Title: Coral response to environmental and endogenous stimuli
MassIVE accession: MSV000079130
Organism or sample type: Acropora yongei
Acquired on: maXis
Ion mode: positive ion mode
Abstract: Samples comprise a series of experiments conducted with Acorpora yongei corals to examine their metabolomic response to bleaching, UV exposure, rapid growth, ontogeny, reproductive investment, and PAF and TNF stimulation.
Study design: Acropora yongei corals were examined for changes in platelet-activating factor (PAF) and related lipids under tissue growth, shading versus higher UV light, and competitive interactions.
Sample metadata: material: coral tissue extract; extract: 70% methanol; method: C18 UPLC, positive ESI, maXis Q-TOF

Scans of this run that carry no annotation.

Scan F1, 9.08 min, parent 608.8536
173.085 : 154
200.954 : 999
226.953 : 290
249.155 : 148
254.892 : 228
288.889 : 142
298.912 : 145
304.839 : 168
317.217 : 213
327.187 : 154
349.150 : 139
405.925 : 165
425.256 : 148
444.368 : 174

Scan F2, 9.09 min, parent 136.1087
91.065 : 63
94.063 : 61
105.054 : 61
106.067 : 266
107.071 : 85
108.083 : 75
117.070 : 82
118.067 : 65
119.081 : 48
120.081 : 643
121.090 : 999
122.092 : 194
134.096 : 71

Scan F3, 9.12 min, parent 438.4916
159.057 : 771
186.219 : 789
197.080 : 753
198.036 : 806
237.171 : 683
242.281 : 946
268.311 : 981
271.318 : 789
284.287 : 718
309.141 : 928
325.149 : 999
384.374 : 806
421.198 : 736
436.267 : 753

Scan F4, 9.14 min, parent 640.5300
136.109 : 691
144.106 : 523
158.969 : 579
255.235 : 523
267.269 : 999
298.210 : 813
301.143 : 925
302.176 : 514
302.920 : 607
304.248 : 560
360.331 : 654
372.163 : 579
477.888 : 654
528.419 : 616

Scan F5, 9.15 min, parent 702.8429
160.970 : 193
226.953 : 999
247.067 : 167
287.969 : 144
292.264 : 132
294.940 : 182
311.940 : 132
343.225 : 138
360.326 : 155
362.327 : 146
362.925 : 422
363.287 : 264
430.902 : 176
700.664 : 146

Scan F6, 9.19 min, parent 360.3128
90.975 : 492
104.966 : 485
123.046 : 440
149.122 : 291
158.964 : 999
226.948 : 336
233.157 : 209
305.134 : 365
305.172 : 209
341.372 : 373
343.191 : 201
358.364 : 365

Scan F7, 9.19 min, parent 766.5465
181.088 : 24
184.074 : 229
185.077 : 23
221.116 : 20
226.951 : 53
294.935 : 28
362.928 : 23
393.299 : 999
394.301 : 359
395.303 : 65
395.340 : 23
396.305 : 21
421.896 : 22
430.921 : 30

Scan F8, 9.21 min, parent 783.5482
184.076 : 52
239.964 : 27
336.926 : 28
362.929 : 40
393.296 : 999
393.347 : 55
394.300 : 250
395.302 : 74
413.267 : 723
414.269 : 117
534.879 : 28
556.866 : 26
705.734 : 27
764.565 : 28

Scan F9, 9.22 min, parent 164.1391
93.056 : 162
106.067 : 183
107.075 : 128
118.066 : 141
120.082 : 342
121.087 : 125
123.156 : 91
134.099 : 527
135.103 : 999
137.109 : 102
146.095 : 120
148.113 : 263
149.121 : 399
153.080 : 133

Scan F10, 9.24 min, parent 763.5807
132.993 : 185
162.101 : 146
184.076 : 647
185.079 : 144
200.960 : 146
226.962 : 141
353.914 : 160
390.296 : 132
392.730 : 134
393.298 : 999
394.299 : 547
413.267 : 127
478.846 : 148
502.865 : 130

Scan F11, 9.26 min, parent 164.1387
59.022 : 113
104.053 : 139
106.069 : 205
120.080 : 208
121.086 : 139
133.078 : 167
134.097 : 999
135.106 : 739
136.108 : 482
144.084 : 133
148.113 : 410
149.123 : 502
150.123 : 110
164.143 : 583

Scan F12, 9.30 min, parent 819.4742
90.978 : 303
184.077 : 380
226.953 : 999
259.210 : 413
267.116 : 419
280.121 : 329
311.926 : 316
336.935 : 348
393.303 : 309
411.873 : 393
498.911 : 329
540.896 : 309
675.499 : 296
815.636 : 316

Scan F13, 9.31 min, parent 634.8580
90.976 : 127
158.967 : 196
226.955 : 999
227.954 : 111
229.080 : 123
233.118 : 115
242.057 : 159
262.920 : 115
263.124 : 128
302.858 : 138
321.175 : 111
333.241 : 119
437.890 : 115
503.397 : 119

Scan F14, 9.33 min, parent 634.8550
158.960 : 177
191.144 : 113
226.953 : 999
227.958 : 210
228.953 : 148
255.236 : 107
282.896 : 105
290.152 : 124
294.857 : 140
298.080 : 132
333.161 : 122
362.931 : 109
406.306 : 122
554.822 : 105

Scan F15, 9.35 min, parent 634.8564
158.963 : 682
189.078 : 183
221.155 : 158
226.953 : 999
265.171 : 155
265.959 : 162
277.175 : 190
294.859 : 162
294.949 : 338
362.943 : 276
386.281 : 203
464.823 : 176
486.331 : 158
632.524 : 162

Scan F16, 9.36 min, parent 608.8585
158.964 : 164
200.954 : 999
226.951 : 189
243.943 : 143
246.077 : 183
249.919 : 171
259.091 : 171
321.867 : 146
337.827 : 192
404.915 : 177
465.223 : 146
540.362 : 164
591.330 : 199
607.005 : 155

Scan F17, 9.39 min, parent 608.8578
200.952 : 999
205.034 : 116
226.953 : 139
249.156 : 142
268.936 : 125
281.131 : 123
336.924 : 244
337.846 : 156
402.140 : 112
413.271 : 105
447.894 : 144
451.308 : 167
453.361 : 105
461.388 : 128

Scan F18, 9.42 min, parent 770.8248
184.074 : 392
185.078 : 141
200.970 : 189
226.950 : 999
227.944 : 141
294.938 : 237
362.929 : 485
380.955 : 155
404.919 : 181
413.272 : 269
430.912 : 338
542.411 : 141
587.250 : 141
768.589 : 202

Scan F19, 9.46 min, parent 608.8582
134.964 : 95
158.963 : 187
197.069 : 93
197.978 : 88
200.955 : 999
226.953 : 183
237.116 : 164
249.162 : 114
255.137 : 90
265.939 : 99
307.164 : 144
336.928 : 295
475.165 : 93
606.274 : 97

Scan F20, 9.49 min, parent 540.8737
174.962 : 148
200.953 : 999
201.022 : 184
201.948 : 148
202.991 : 133
241.970 : 133
269.871 : 136
299.311 : 202
346.818 : 145
349.209 : 154
380.875 : 127
407.153 : 136
538.588 : 148
539.280 : 130

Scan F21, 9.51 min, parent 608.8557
158.957 : 99
177.096 : 115
184.884 : 109
185.881 : 123
200.953 : 999
226.951 : 233
270.889 : 113
336.933 : 95
337.154 : 91
362.934 : 123
397.291 : 117
429.254 : 105
473.310 : 93
511.835 : 119

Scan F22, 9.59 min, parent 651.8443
158.965 : 158
226.955 : 999
242.931 : 270
243.944 : 290
272.898 : 155
279.163 : 166
279.196 : 160
321.860 : 177
378.924 : 194
395.259 : 160
441.295 : 158
446.970 : 160
539.290 : 158
613.540 : 160

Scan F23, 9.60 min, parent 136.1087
93.062 : 60
103.059 : 58
104.054 : 56
105.058 : 53
106.065 : 374
107.068 : 51
108.080 : 52
115.057 : 52
117.057 : 58
118.071 : 57
120.081 : 588
121.089 : 999
122.093 : 152
134.096 : 276

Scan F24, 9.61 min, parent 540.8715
158.968 : 181
200.953 : 999
211.094 : 143
226.943 : 161
265.959 : 318
269.048 : 152
279.146 : 149
299.160 : 166
307.140 : 187
322.188 : 178
468.336 : 161
483.220 : 143
516.352 : 161
539.342 : 309

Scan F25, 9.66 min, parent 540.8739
111.116 : 117
132.990 : 119
134.999 : 110
140.960 : 106
158.967 : 106
165.082 : 130
166.057 : 121
200.951 : 999
270.983 : 130
271.987 : 112
294.934 : 104
403.226 : 104
405.191 : 112
539.261 : 128

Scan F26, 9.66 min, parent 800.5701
143.087 : 457
158.965 : 999
179.090 : 491
184.069 : 762
226.962 : 500
240.002 : 457
294.943 : 508
404.924 : 449
420.891 : 669
430.913 : 432
441.297 : 737
450.239 : 432
710.257 : 466
745.487 : 440

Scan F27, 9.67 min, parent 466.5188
107.969 : 541
121.100 : 449
129.992 : 999
135.006 : 632
150.123 : 504
193.085 : 660
226.952 : 862
242.283 : 513
275.051 : 696
339.159 : 412
351.231 : 596
385.190 : 522
408.845 : 467
464.523 : 724

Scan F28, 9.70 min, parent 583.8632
107.965 : 223
158.077 : 240
158.964 : 420
174.960 : 183
197.980 : 216
200.960 : 340
215.068 : 203
220.017 : 193
226.953 : 999
242.936 : 230
243.949 : 296
450.235 : 196
461.358 : 183
581.368 : 266

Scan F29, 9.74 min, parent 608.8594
132.988 : 154
176.078 : 149
195.059 : 187
198.998 : 181
200.953 : 999
211.140 : 154
236.130 : 190
268.945 : 190
310.930 : 173
336.932 : 474
378.926 : 173
404.931 : 181
406.943 : 157
606.375 : 173

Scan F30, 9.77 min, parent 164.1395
85.895 : 63
107.089 : 109
108.082 : 66
120.083 : 153
122.092 : 83
133.075 : 71
134.059 : 102
134.097 : 527
134.128 : 63
135.104 : 999
136.109 : 186
148.110 : 137
149.121 : 258
164.142 : 128

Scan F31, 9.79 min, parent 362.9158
90.975 : 283
95.085 : 283
121.104 : 268
123.079 : 237
124.086 : 304
148.115 : 371
158.963 : 999
203.055 : 242
226.958 : 252
230.062 : 242
240.063 : 252
321.170 : 288
349.171 : 278
361.198 : 278

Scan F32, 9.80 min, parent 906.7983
187.074 : 194
226.955 : 826
228.964 : 169
242.927 : 173
294.939 : 429
362.924 : 850
363.938 : 194
421.156 : 194
430.914 : 999
452.877 : 173
498.902 : 546
498.971 : 232
566.887 : 294
770.873 : 187

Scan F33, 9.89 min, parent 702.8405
158.965 : 150
191.182 : 67
200.957 : 70
226.952 : 999
294.938 : 261
362.928 : 259
391.099 : 60
393.287 : 67
430.839 : 70
431.915 : 59
476.868 : 69
610.856 : 67
699.520 : 69
700.623 : 69

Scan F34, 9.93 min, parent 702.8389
158.965 : 256
200.951 : 69
226.953 : 999
227.957 : 71
228.955 : 82
268.986 : 75
269.943 : 70
336.931 : 78
362.925 : 255
430.913 : 118
540.894 : 71
548.884 : 88
566.896 : 73
700.006 : 112

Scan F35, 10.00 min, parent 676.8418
167.064 : 168
181.080 : 180
200.955 : 484
226.953 : 484
336.925 : 748
337.062 : 220
404.919 : 999
404.956 : 168
406.959 : 208
430.905 : 205
472.896 : 608
519.104 : 177
537.141 : 168
612.866 : 199

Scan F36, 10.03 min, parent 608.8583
129.989 : 175
135.004 : 97
158.967 : 277
200.953 : 999
201.958 : 86
226.953 : 239
243.944 : 91
250.174 : 102
268.941 : 147
270.866 : 106
275.107 : 106
299.012 : 96
319.152 : 102
379.230 : 96

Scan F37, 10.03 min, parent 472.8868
90.976 : 96
143.106 : 103
158.975 : 90
197.975 : 105
200.954 : 999
201.954 : 100
226.952 : 180
265.957 : 98
266.975 : 122
336.926 : 193
361.124 : 94
403.303 : 111
454.795 : 105
471.332 : 203

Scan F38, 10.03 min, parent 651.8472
129.986 : 153
136.011 : 158
158.966 : 257
216.922 : 221
226.953 : 999
243.943 : 521
285.247 : 183
306.906 : 156
310.837 : 188
362.932 : 237
378.904 : 177
379.920 : 153
383.166 : 158
467.384 : 158

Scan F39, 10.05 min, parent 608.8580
129.991 : 85
132.988 : 80
158.960 : 208
200.954 : 999
226.950 : 189
243.941 : 106
249.161 : 85
252.885 : 95
265.966 : 233
336.930 : 183
391.201 : 91
448.906 : 101
471.338 : 91
605.290 : 88

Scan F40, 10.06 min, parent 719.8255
129.987 : 183
158.964 : 172
175.956 : 177
184.073 : 169
200.946 : 175
216.918 : 169
226.953 : 999
310.923 : 246
311.931 : 249
378.917 : 249
397.231 : 183
432.940 : 172
447.916 : 212
488.827 : 180

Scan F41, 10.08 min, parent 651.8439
90.979 : 176
158.965 : 309
184.889 : 185
226.952 : 999
243.948 : 397
244.978 : 176
255.130 : 185
379.210 : 195
420.867 : 215
423.275 : 166
439.348 : 172
520.911 : 208
606.774 : 172
649.459 : 172

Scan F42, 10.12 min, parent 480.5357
132.986 : 566
208.893 : 516
226.262 : 616
262.900 : 699
294.172 : 666
296.159 : 649
322.859 : 932
341.104 : 999
361.207 : 600
364.136 : 616
376.888 : 799
478.284 : 616
478.328 : 733
478.528 : 899

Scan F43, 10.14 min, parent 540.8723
129.989 : 162
135.007 : 425
177.059 : 169
200.954 : 999
216.928 : 142
226.950 : 318
230.935 : 152
239.971 : 200
261.135 : 200
287.011 : 228
298.905 : 166
330.188 : 180
375.317 : 156
539.261 : 176

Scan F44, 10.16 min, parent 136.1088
91.053 : 96
91.078 : 65
93.054 : 61
95.085 : 53
106.065 : 473
107.070 : 114
118.065 : 58
119.074 : 86
120.081 : 826
120.105 : 66
121.088 : 999
122.092 : 190
123.097 : 55
134.098 : 314

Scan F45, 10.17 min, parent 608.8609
129.985 : 128
158.963 : 126
183.110 : 70
200.953 : 999
202.956 : 69
226.958 : 108
266.965 : 66
270.974 : 80
294.937 : 71
336.924 : 198
379.915 : 75
471.246 : 64
506.858 : 75
509.541 : 73

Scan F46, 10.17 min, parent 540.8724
90.975 : 135
129.989 : 194
133.981 : 126
187.057 : 160
200.953 : 999
268.959 : 110
270.983 : 155
336.945 : 130
379.915 : 110
388.854 : 160
455.299 : 122
471.341 : 133
484.318 : 128
538.604 : 124

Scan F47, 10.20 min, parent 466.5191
90.975 : 432
129.987 : 585
132.990 : 495
158.965 : 999
179.098 : 450
218.158 : 360
226.955 : 900
235.097 : 369
242.281 : 486
255.115 : 477
273.176 : 414
302.982 : 414
391.295 : 378
453.798 : 477

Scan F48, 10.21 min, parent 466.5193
107.967 : 568
123.044 : 777
129.990 : 642
158.964 : 617
190.058 : 617
197.975 : 666
226.948 : 654
242.295 : 999
244.842 : 691
357.153 : 592
380.254 : 728
407.165 : 617
407.245 : 568
462.437 : 568

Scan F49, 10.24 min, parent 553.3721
129.989 : 289
158.962 : 640
200.957 : 212
216.924 : 477
222.085 : 230
263.198 : 303
264.203 : 205
268.940 : 219
313.185 : 999
336.938 : 240
428.726 : 202
550.624 : 393
551.354 : 299
551.650 : 279

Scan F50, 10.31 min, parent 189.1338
101.082 : 149
106.067 : 115
120.084 : 113
134.098 : 999
135.100 : 127
149.122 : 455
150.119 : 120
159.094 : 127
160.116 : 144
161.115 : 132
162.092 : 120
171.104 : 168
174.128 : 230
175.121 : 125

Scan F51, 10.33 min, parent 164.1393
94.075 : 59
104.057 : 76
107.075 : 81
117.059 : 72
120.083 : 216
121.088 : 158
134.098 : 627
135.106 : 999
136.111 : 109
146.103 : 105
147.094 : 70
148.082 : 74
148.113 : 267
149.122 : 314

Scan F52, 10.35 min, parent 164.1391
106.065 : 75
117.074 : 53
118.065 : 68
120.081 : 243
121.089 : 170
131.074 : 57
134.098 : 723
135.105 : 999
136.110 : 117
145.075 : 64
147.094 : 51
148.112 : 196
149.122 : 188
162.127 : 51

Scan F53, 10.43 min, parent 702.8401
158.964 : 83
216.926 : 50
226.953 : 999
227.959 : 85
242.923 : 49
294.939 : 105
301.143 : 48
352.318 : 54
362.928 : 154
363.932 : 66
364.929 : 92
430.914 : 139
472.901 : 51
569.397 : 61

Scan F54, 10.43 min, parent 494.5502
156.134 : 384
158.970 : 356
226.953 : 999
242.283 : 524
250.171 : 559
257.936 : 370
270.317 : 433
359.236 : 419
427.356 : 440
433.379 : 482
436.322 : 475
469.198 : 384
489.483 : 363
492.254 : 398

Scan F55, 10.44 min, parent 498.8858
90.977 : 195
133.023 : 72
158.966 : 999
174.928 : 82
221.055 : 88
226.953 : 642
227.954 : 71
228.954 : 72
251.097 : 85
312.225 : 75
366.888 : 71
372.160 : 88
495.571 : 174
497.285 : 142

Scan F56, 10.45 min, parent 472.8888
129.983 : 171
138.071 : 174
158.972 : 161
200.953 : 999
226.951 : 134
248.104 : 163
265.956 : 137
268.960 : 166
336.924 : 254
347.293 : 177
363.317 : 153
403.195 : 153
429.349 : 137
470.379 : 142

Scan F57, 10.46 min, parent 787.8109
158.962 : 242
226.952 : 999
227.950 : 252
236.941 : 256
242.935 : 220
270.977 : 197
294.948 : 373
310.924 : 256
336.935 : 311
362.919 : 249
379.911 : 275
446.897 : 279
447.907 : 288
602.503 : 190

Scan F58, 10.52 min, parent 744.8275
226.953 : 999
266.965 : 199
270.978 : 205
336.927 : 462
362.926 : 250
401.272 : 235
401.919 : 181
404.915 : 567
406.960 : 178
469.921 : 214
472.904 : 739
477.135 : 202
537.916 : 247
540.885 : 245

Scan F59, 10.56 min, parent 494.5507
103.014 : 585
150.120 : 505
172.097 : 656
242.283 : 515
259.094 : 575
269.132 : 565
270.317 : 999
330.887 : 575
357.145 : 515
359.231 : 575
396.188 : 737
451.262 : 626
492.494 : 616
492.551 : 706

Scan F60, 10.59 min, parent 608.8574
129.987 : 126
135.001 : 124
158.968 : 116
197.971 : 126
200.953 : 999
201.963 : 126
215.094 : 155
226.952 : 296
249.164 : 164
265.966 : 143
270.970 : 135
336.930 : 238
346.161 : 116
540.851 : 141
